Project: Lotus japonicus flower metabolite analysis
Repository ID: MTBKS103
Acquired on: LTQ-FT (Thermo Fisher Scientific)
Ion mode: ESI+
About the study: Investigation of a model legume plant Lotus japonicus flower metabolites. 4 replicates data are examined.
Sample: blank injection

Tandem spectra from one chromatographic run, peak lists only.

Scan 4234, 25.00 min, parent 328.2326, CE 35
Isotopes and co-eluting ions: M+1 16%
     Ion m/z         RA %
     283.151          100
     284.184           11

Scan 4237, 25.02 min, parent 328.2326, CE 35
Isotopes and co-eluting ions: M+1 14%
     Ion m/z         RA %
     283.170          100
     284.262           11

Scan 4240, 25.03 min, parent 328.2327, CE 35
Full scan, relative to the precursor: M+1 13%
     Ion m/z         RA %
     283.205          100
     284.198           11

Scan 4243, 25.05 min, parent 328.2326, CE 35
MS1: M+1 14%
     Ion m/z         RA %
     283.128          100
     284.147           11

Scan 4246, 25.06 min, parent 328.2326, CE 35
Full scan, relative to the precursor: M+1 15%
     Ion m/z         RA %
     283.126          100
     284.210           12

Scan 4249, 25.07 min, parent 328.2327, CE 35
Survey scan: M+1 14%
     Ion m/z         RA %
     283.170          100
     284.273           11

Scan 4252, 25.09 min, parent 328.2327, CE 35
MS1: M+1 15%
     Ion m/z         RA %
     283.111          100
     284.210           12

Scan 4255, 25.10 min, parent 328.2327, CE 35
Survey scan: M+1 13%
     Ion m/z         RA %
     283.169          100
     284.276           11

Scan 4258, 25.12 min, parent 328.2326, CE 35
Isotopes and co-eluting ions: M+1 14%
     Ion m/z         RA %
     283.102          100
     284.164           12

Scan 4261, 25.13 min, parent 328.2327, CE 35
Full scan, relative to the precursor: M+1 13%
     Ion m/z         RA %
     283.132          100
     284.145           11

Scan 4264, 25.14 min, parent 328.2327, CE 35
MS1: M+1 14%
     Ion m/z         RA %
     283.129          100
     284.233           12

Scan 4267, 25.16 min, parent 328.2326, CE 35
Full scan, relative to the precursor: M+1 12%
     Ion m/z         RA %
     283.123          100
     284.127           12
